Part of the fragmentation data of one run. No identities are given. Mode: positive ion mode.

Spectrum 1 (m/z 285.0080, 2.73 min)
Ion m/z	108.0178	155.9893	92.0208	129.9918	105.0423	65.0068	84.0503	120.0554
Height	100	79	71	11	5	4	4	4

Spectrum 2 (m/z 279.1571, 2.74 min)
Ion m/z	120.0552	86.0674	103.0268	121.0591	84.0517	173.0613
Height	100	15	11	7	5	4

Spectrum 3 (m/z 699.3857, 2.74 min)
Ion m/z	129.0776	696.9034	697.4031	699.3807	225.0827	211.1270	407.2250	697.3436	577.3112	226.1393	344.1710	696.3314	213.1058	86.0668	116.0449	244.1153	183.1299	215.1219
Height	100	89	68	66	60	60	54	48	47	44	43	43	42	41	38	37	37	32

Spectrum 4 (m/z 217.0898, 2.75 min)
Ion m/z	155.0485	111.0175	83.0193	173.0607	113.0337	127.0505	101.0322	217.0900	156.0509	137.0364	99.0162
Height	100	69	46	39	21	19	16	11	7	7	6

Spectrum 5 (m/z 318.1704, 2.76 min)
Ion m/z	188.0511	163.0181	86.0670	146.0376	159.0693	299.0815	316.1638	205.0309	84.0514	129.0786	120.0549	121.0029	144.0574	189.0554	157.1125	132.0563	130.0422	170.0383
Height	100	65	54	41	19	17	14	13	12	12	10	10	9	9	9	8	8	7

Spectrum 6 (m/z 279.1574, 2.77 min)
Ion m/z	120.0554	86.0671	103.0261	166.0654	155.0498	121.0587	173.0624
Height	100	24	10	7	6	5	4

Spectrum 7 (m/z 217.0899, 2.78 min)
Ion m/z	155.0481	111.0175	173.0608	83.0192	101.0322	127.0501	113.0337	156.0529	88.9946	217.0893	99.0169	129.0297
Height	100	67	39	36	21	17	17	6	5	4	4	4

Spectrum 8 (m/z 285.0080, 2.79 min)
Ion m/z	108.0176	155.9894	92.0208	129.9923	110.0343	156.9928	109.0201	65.0068
Height	100	84	72	12	6	6	5	4

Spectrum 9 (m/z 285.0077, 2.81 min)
Ion m/z	108.0175	155.9893	92.0206	129.9924	110.0332	156.9918	109.0208	93.0242
Height	100	89	72	9	6	5	5	4

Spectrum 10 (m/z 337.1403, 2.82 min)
Ion m/z	153.0184	319.1298	135.9908	337.1407	129.0772	120.0559	86.0669	70.0341	154.0056	121.0745	84.0517	93.0405	105.0442	107.0592
Height	100	19	12	9	9	7	7	7	6	5	5	5	5	4

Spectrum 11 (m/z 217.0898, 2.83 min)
Ion m/z	155.0484	111.0177	83.0192	173.0609	113.0330	127.0515	101.0324	99.0168	156.0533	137.0359	105.0423	217.0902
Height	100	82	57	35	23	20	18	9	7	7	5	4

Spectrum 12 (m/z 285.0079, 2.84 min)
Ion m/z	108.0176	92.0210	155.9892	129.9923	109.0205
Height	100	72	64	9	6

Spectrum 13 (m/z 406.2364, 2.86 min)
Ion m/z	236.1339	406.2368	388.2255	237.1375	389.2293	144.0787	120.0548	125.0712	129.0777
Height	100	75	39	12	8	6	5	5	5

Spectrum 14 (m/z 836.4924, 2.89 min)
Ion m/z	456.2405	836.4906	457.2428	282.1675	381.2426	359.1838	268.1532	211.1269	197.1100	294.1712	129.0780	353.2456	183.1309	458.2437	229.1397
Height	100	33	23	9	9	7	6	6	5	5	5	5	4	4	4

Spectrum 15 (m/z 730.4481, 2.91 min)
Ion m/z	730.4476	382.2010	269.1107	286.1380	611.3873	354.2052	668.4460	629.3956	481.2728	86.0667	498.2986	712.4390	583.3939	129.0775	383.2036	130.0262	213.1423	612.3918
Height	100	11	7	6	4	4	4	3	3	3	3	3	3	2	2	2	2	2

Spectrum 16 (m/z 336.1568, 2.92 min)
Ion m/z	136.0383	204.1062	148.0392	120.0554	318.1959	86.0667	316.1805	137.0395	110.0445	205.1088	129.0785	177.0837	84.0513	290.1598	121.0593	149.0427	116.0443
Height	100	44	41	36	13	8	8	8	7	7	6	6	5	5	5	4	4

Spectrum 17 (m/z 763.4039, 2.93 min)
Ion m/z	332.1352	433.1877	213.0702	763.4047	314.1245	333.1382	141.0802	86.0672	169.0760	185.0736	323.1973	433.7180	229.1397	760.3961	315.1558	226.1386	201.1047	434.1905
Height	100	29	29	22	16	15	12	12	10	10	8	8	8	8	7	7	7	7

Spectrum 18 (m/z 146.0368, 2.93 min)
Ion m/z	91.0254	118.0390	117.0316	90.0170	119.0425	92.0288
Height	100	80	56	10	8	6

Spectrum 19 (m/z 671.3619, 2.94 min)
Ion m/z	181.0775	187.1252	215.1223	425.1979	199.0898	129.0780	86.0667	70.0339	227.0869	229.1400	211.1273	171.0922	247.1141	538.2870	294.1695	407.1867	116.0449	183.1305
Height	100	98	98	65	63	59	55	50	45	43	41	38	36	35	35	35	33	29

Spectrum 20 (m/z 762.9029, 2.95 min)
Ion m/z	332.1360	315.1541	284.1488	169.0763	86.0668	216.0823	414.2304	229.1383	197.1099	116.0453	129.0782	169.1136	600.2978	760.3672	213.0712	433.1906	297.1448	761.3719
Height	100	75	72	56	55	50	49	46	44	43	43	42	40	37	36	35	34	34

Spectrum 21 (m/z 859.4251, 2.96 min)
Ion m/z	300.1438	185.0734	859.4272	631.3073	542.2585	560.2688	314.1403	229.1395	301.1455	447.2206	116.0451	203.0827	632.3101	129.0777	857.4568	201.1057	282.1313	167.0608
Height	100	43	32	30	29	28	23	20	17	17	14	14	12	12	12	11	11	11

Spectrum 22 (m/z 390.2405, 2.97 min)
Ion m/z	236.1336	390.2410	372.2300	260.1364	237.1364	109.0745	144.0793	120.0558
Height	100	75	13	12	10	8	7	5

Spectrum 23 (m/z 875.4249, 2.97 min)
Ion m/z	405.1735	406.1764	875.4236	387.1620	256.1158	342.1931	229.1023	251.0918	407.1747	86.0673	471.2411	155.0596	243.1195
Height	100	18	17	16	11	8	6	6	6	6	6	5	4

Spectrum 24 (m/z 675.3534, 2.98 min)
Ion m/z	129.0780	86.0667	229.1385	201.1052	215.1219	110.0449	120.0567	70.0332	187.1256	173.1073	159.0707	229.1023	183.1288	187.0902	116.0463	213.0711	215.0853	227.0885
Height	100	78	77	72	72	63	63	51	49	48	46	45	45	39	37	36	35	35

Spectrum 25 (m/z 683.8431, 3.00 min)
Ion m/z	473.2204	326.1609	259.0785	227.0870	427.1765	197.1098	526.2464	145.0380	169.1129	351.1942	298.1288	277.0895	474.2218	270.1304	229.1380	252.1203	148.0378	369.2057
Height	100	69	52	49	47	38	33	32	30	28	25	24	24	22	20	20	20	18

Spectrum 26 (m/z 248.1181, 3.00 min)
Ion m/z	214.1160	246.1446	70.0331	145.0526	163.0185	172.0906	146.0481	159.0619	155.0655	215.1198	147.0954	109.0760	103.0273	129.0465	91.0256	105.0431	115.0286	202.1152
Height	100	53	50	28	21	20	19	19	18	14	11	10	10	10	9	9	8	8

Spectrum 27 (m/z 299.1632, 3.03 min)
Ion m/z	299.1638	151.1008	208.1025	150.0929	164.1105	149.0845	163.1016	107.0226	207.0940	152.1043	103.0271	131.0237	179.0146
Height	100	32	10	8	7	7	5	3	3	3	2	2	1

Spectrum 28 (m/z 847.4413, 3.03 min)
Ion m/z	229.1386	300.1791	230.1424	847.4426	496.3100	265.1054	268.1524	701.3831	701.8886	293.1004	169.1131	301.1834	845.4534	169.0759
Height	100	22	15	14	11	9	8	8	7	6	6	5	5	4

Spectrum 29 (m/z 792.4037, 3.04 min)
Ion m/z	300.1447	229.1026	470.2570	399.2156	229.1385	199.1619	86.0670	201.1052	282.1334	790.4390	595.7865	789.3884	227.1586	263.1255	790.3726	129.0777	120.0547	211.1268
Height	100	39	39	38	31	31	27	27	25	24	24	22	21	20	16	14	14	14

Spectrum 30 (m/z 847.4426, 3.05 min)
Ion m/z	229.1389	300.1800	230.1421	265.1052	268.1519	847.4424	496.3082	701.3841	169.1130	293.1016	197.1091	587.3091	70.0333	701.8849	301.1848	845.4404	545.2937	844.4290
Height	100	20	14	10	9	9	9	7	7	7	6	6	6	5	5	5	5	4

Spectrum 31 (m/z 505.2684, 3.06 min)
Ion m/z	86.0670	187.0872	129.0780	229.1382	120.0553	183.1293	302.1375	136.0520	263.1261	201.1056	277.1400	215.1232	70.0334	159.0683	211.1263	243.1196	143.0955	110.0436
Height	100	97	92	75	71	67	53	52	49	39	36	36	34	33	32	32	31	30

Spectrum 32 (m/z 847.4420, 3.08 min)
Ion m/z	229.1387	300.1802	847.4409	230.1419	268.1540	701.3865	496.3113	265.1058	845.4401	844.4539	211.1261	701.8910	169.1131	86.0678	587.3150	293.1034	169.0771	70.0330
Height	100	20	16	15	9	9	8	8	7	7	7	7	6	6	6	6	5	5

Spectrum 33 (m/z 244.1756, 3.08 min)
Ion m/z	172.0664	198.0482	216.0596	170.0515	145.0525	199.0517	173.0702	198.1669	130.0410	200.0631	103.0276	217.0629	180.1539	118.0391	157.0444	190.0766
Height	100	88	51	35	27	19	14	13	12	9	8	7	6	6	5	4

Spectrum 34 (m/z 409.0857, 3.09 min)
Ion m/z	257.0306	258.0344	409.0851	245.0295	287.0447	407.2021	120.0555	147.0215	110.0454
Height	100	17	14	10	6	5	5	4	4

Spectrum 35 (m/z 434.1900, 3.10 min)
Ion m/z	159.0622	179.0278	162.0004	287.1304	202.1081	127.0871	160.0651	233.0442	359.1530	75.9908	130.0259	86.0671	99.0528	143.9885	109.0744	129.0774	115.9903	120.0560
Height	100	27	26	24	21	18	10	9	8	6	6	6	6	5	5	5	5	5

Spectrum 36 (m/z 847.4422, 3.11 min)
Ion m/z	229.1388	300.1799	230.1421	847.4421	701.3858	265.1061	268.1535	496.3091	587.3081	701.8901	293.1015	169.0766	197.1094	502.2584	702.3914
Height	100	22	12	10	9	9	8	8	7	6	5	5	5	4	4

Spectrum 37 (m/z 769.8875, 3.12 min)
Ion m/z	229.1382	86.0666	298.1660	166.0313	767.4116	129.0770	237.0757	197.1100	169.1124	215.1200	203.0860	185.0729	201.1050	187.0888	543.2729	211.1278	766.4072	316.1775
Height	100	87	78	71	69	66	55	50	49	49	48	43	41	40	39	39	39	37

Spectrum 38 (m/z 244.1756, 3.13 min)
Ion m/z	198.1672	142.0991	156.1171	199.1712	124.0869	86.0658	95.0574	180.1536
Height	100	29	18	11	8	6	6	5

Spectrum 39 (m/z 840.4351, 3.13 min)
Ion m/z	215.1221	86.0667	840.4317	500.2682	187.1254	750.3654	229.1409	219.1167	397.2043	722.3666	838.4719	730.8672	721.8697	129.0780	320.1718	838.4152	680.3435	211.1279
Height	100	89	77	63	57	48	45	45	44	41	40	39	36	35	34	33	32	32

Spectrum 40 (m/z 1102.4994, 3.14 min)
Ion m/z	801.3504	1102.4956	644.2862	302.1379	619.3094	802.3517	343.1350	433.1896	212.0854	645.2885	1100.5771	229.1382	456.2292	725.3502	303.1402	187.0908	731.3210	229.1125
Height	100	98	71	64	47	43	32	29	28	24	24	20	18	18	17	17	16	16

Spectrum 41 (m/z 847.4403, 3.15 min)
Ion m/z	229.1384	595.3817	183.1291	284.1118	215.1244	845.4163	847.4337	129.0778	625.3306	530.3135	844.4305	636.3773	169.1124	136.0523	243.1195	120.0557	86.0671	147.0525
Height	100	62	43	37	36	34	32	31	31	31	29	28	27	27	26	25	24	24

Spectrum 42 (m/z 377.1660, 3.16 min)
Ion m/z	159.0621	122.0016	127.0864	160.0656	194.0654	84.0139	375.2269	142.0092	130.0255	188.0187	161.0575	195.0719	109.0743	151.0172	137.0359	218.1208	374.2267
Height	100	20	14	11	10	9	9	7	7	7	6	6	5	5	5	4	4

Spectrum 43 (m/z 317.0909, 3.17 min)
Ion m/z	243.0870	179.0136	177.0336	300.1856	299.0799	151.0169	178.9774	137.0000	197.0272	271.0825	254.1751	147.0222	181.0307	105.0430	244.0907	95.0215	161.0031	149.0377
Height	100	75	49	45	39	36	34	33	31	27	21	19	15	15	12	9	9	9

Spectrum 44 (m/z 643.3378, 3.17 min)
Ion m/z	120.0553	129.0776	86.0668	442.2628	455.2094	229.1386	169.1139	505.2798	327.1932	136.0518	197.1090	505.7798	326.1602	243.1185	201.1043	263.1252	116.0451	183.1289
Height	100	70	68	50	40	40	38	37	36	31	29	28	28	27	26	25	25	24

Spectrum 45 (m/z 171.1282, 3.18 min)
Ion m/z	72.0128	171.1285	89.0413	83.0552	128.0353	123.0905	81.0397	105.0418
Height	100	26	21	19	5	5	4	4

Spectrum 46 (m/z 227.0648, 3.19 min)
Ion m/z	167.0395	185.0517	140.0260	168.0421	186.0552
Height	100	55	14	9	5

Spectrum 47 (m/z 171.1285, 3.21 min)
Ion m/z	72.0130	83.0561	171.1293	89.0424
Height	100	21	16	13

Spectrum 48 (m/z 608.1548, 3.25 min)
Ion m/z	86.0670	167.0133	129.0779	120.0557	183.1299	219.0844	297.0431	405.1788	229.1376	229.1038	187.0929	84.0509	201.1060	159.0720	215.1233	110.0452	211.1269	169.1121
Height	100	97	92	60	51	46	41	33	31	31	30	29	29	28	27	27	26	26

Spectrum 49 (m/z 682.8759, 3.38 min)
Ion m/z	147.0538	355.1523	130.0253	260.1462	553.2966	228.1186	454.2251	86.0668	227.0867	326.1606	200.1217	356.1548	374.1953	666.3813	327.1926	680.3289	244.1151	199.0892
Height	100	55	36	31	31	28	28	21	21	20	16	14	13	13	12	12	11	9

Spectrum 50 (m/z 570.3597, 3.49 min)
Ion m/z	483.2892	511.2852	484.2923	570.3594	467.2938	512.2891	468.2977	493.2744	485.2959
Height	100	38	30	29	24	13	7	5	4

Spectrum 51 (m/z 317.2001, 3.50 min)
Ion m/z	317.2005	145.0782	271.1910	149.0735	315.1857	175.0915	251.1658	105.0423	195.0984	269.1758	119.0605	147.0946	236.1413	107.0581	189.1082	185.1135	161.0728	209.1161
Height	100	70	36	32	31	27	19	19	18	18	15	15	14	14	14	14	14	13

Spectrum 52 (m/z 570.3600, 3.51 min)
Ion m/z	483.2894	511.2847	484.2927	570.3599	467.2936	512.2881	481.2753	468.2960	493.2741	485.2960	353.1496	184.0524
Height	100	36	33	30	24	13	10	6	5	5	5	4

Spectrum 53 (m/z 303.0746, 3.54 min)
Ion m/z	167.0131	163.0175	229.0704	107.0226	257.0663	135.0205	168.0170	303.0746	145.0067	164.0206
Height	100	66	53	18	11	11	7	7	6	4

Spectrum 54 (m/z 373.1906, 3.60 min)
Ion m/z	373.1913	371.1760	339.1126	200.1481	357.1939	355.1763	147.0578	184.1525	371.2209	182.1336	157.0803	311.1121	98.0332	105.0438	175.0897	165.0699	196.1541	171.0997
Height	100	28	26	23	11	11	9	9	9	9	8	8	8	8	7	6	6	6

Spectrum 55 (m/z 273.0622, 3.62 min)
Ion m/z	152.9961	147.0214	119.0236	273.0621	153.9992
Height	100	34	15	11	7

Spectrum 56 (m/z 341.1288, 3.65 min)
Ion m/z	265.0724	309.1010	266.0777	310.1048	250.0477	222.0508	252.0627	281.1042	237.0757	235.0596	251.0547
Height	100	81	25	15	11	9	5	5	5	4	4

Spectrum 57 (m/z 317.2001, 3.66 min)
Ion m/z	155.0636	147.0579	317.2047	211.1307	197.1155	171.0958	269.1769	121.0753	213.1092	227.0924	271.1905	185.1130	283.0494	159.0953	253.1791	133.0771	147.0938	143.0627
Height	100	89	81	73	66	65	62	61	59	58	57	55	53	51	49	49	49	48

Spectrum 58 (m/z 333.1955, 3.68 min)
Ion m/z	147.0936	333.1942	147.0584	133.0766	269.1773	149.0738	161.0755	331.1793	105.0426	145.0777	185.1138	171.0969	267.1596	157.0795	173.1129	211.1302	159.0961	161.1107
Height	100	95	92	82	79	75	74	72	68	67	66	65	65	65	60	59	55	53

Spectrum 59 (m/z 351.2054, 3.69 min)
Ion m/z	351.2039	159.0950	349.1890	269.1750	145.0784	147.0940	119.0603	147.0571	287.1871	267.1590	121.0763	161.1105	201.1106	257.1736	107.0588	133.0785	183.0963	137.0726
Height	100	48	39	34	33	30	30	29	28	28	27	26	26	25	24	24	24	23

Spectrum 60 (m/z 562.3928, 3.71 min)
Ion m/z	236.1340	512.3554	494.3442	390.2392	444.2886	513.3589	293.1594	526.3717	562.3928	495.3473	237.1373	560.3393	445.2939	510.3393	391.2445	527.3722	544.3755	147.0205
Height	100	57	36	34	31	23	14	13	12	12	12	11	10	8	8	8	6	6

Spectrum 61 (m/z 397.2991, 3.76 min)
Ion m/z	225.1797	86.0303	208.1517	98.0325	124.0509	226.1833	395.2361	112.0495	140.1205	107.0597	209.1561	397.2984	133.0780
Height	100	38	24	18	14	14	9	6	6	5	5	4	4

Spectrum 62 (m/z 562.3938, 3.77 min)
Ion m/z	236.1341	512.3555	390.2409	444.2899	494.3433	513.3574	526.3700	136.0379	562.3899	445.2944	391.2441	237.1373	495.3472	544.3822	144.0781	530.3666	527.3722	426.2766
Height	100	75	42	38	37	28	20	16	13	12	11	11	11	8	7	7	6	6

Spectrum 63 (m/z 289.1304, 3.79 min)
Ion m/z	161.0382	187.0561	173.0391	145.0418	289.1298	162.0423	133.0405	147.0580	147.0214	159.0583	188.0602	167.0126	121.0037	243.1228	225.1109
Height	100	37	31	9	8	8	6	5	5	5	5	4	4	4	4

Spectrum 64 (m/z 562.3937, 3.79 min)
Ion m/z	236.1337	512.3559	444.2922	494.3452	390.2408	513.3580	495.3508	526.3717	445.2953	562.3918	237.1358	544.3824	144.0795	391.2466	147.0206	527.3732	559.3198	514.3620
Height	100	80	42	41	35	28	14	14	13	12	12	9	7	7	7	6	6	5

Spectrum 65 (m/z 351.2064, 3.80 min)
Ion m/z	351.2050	315.1830	269.1769	171.0948	133.0782	147.0941	159.0945	131.0614	145.0776	109.0740	121.0759	287.1865	107.0582	105.0429	185.1126	175.0911	215.1270	201.1101
Height	100	71	63	62	61	59	58	56	49	48	47	47	43	42	40	40	40	38

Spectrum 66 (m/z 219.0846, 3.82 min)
Ion m/z	174.0474	129.0454	141.0467	158.0507	189.0721	131.0611	186.0484	128.0373	157.0430	115.0281	145.0419	131.0246	173.0397	201.0726	175.0528	146.0494	159.0228	169.0451
Height	100	62	55	41	31	28	26	25	23	21	20	19	18	17	16	14	14	14

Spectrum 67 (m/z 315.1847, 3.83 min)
Ion m/z	181.0299	163.0180	315.1847	145.0781	135.0203	145.0060	195.0981	131.0617	251.1651	189.0724	147.0942	236.1403	209.1144	171.0958	109.0745	282.1488	119.0606	105.0427
Height	100	63	27	24	13	12	11	11	10	8	8	8	8	7	6	6	6	6

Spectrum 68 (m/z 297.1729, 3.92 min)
Ion m/z	145.0783	195.0984	236.1406	297.1732	282.1489	251.1650	237.1473	209.1152	181.0816	131.0612	169.0805	196.1044	183.0972	221.1162	157.0795	146.0819	143.0623	208.1069
Height	100	63	52	39	33	30	28	24	21	16	16	16	13	13	10	9	8	7

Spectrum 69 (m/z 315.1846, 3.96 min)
Ion m/z	185.0766	159.0588	211.0944	197.0776	313.1688	186.0802	145.0418	169.0802	131.0607	129.0452	267.1610	143.0613	171.0961	252.1359	157.0794	147.0942	171.0600	160.0628
Height	100	51	36	19	19	13	12	10	9	9	8	8	8	8	7	6	6	5

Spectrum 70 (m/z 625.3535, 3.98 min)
Ion m/z	622.0291	623.0314	540.0032	313.1698	477.9861
Height	100	22	12	6	5

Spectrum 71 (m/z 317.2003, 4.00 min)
Ion m/z	203.0887	167.0134	177.0346	188.0645	145.0059	157.0793	253.1808	131.0612	161.0749	317.2004	171.0602	145.0787	143.0620	197.1141	215.0898	171.0964	229.1060	204.0922
Height	100	71	26	23	22	19	18	18	16	15	14	14	13	12	11	10	10	10

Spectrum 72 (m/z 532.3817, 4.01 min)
Ion m/z	236.1339	512.3555	390.2414	494.3445	530.3661	513.3589	237.1374	430.2744	532.3808	495.3472	391.2450	514.3669	144.0793
Height	100	44	22	22	19	12	11	10	9	7	5	5	5

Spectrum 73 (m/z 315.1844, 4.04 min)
Ion m/z	187.0563	269.1768	213.0740	213.1101	171.0601	199.0571	315.1843	227.1267	149.0737	251.1646	188.0600	254.1521	241.1799	185.1134	159.0598	157.0437	197.1146	159.0953
Height	100	30	25	21	18	16	14	13	12	11	11	11	9	9	9	8	7	7

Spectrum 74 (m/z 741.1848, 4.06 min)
Ion m/z	147.0213	287.0428	148.0245	119.0233	165.0330	288.0462
Height	100	25	10	6	5	4

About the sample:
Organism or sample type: Cortinarius collinitus
Mass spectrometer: impact HD
Material: mushroom fruiting body tissue
Setting: wild collected, mushroom festival, rural
Extract: methanol
Study: Mount Pisgah Mushrooms 2019 Samples
Accession: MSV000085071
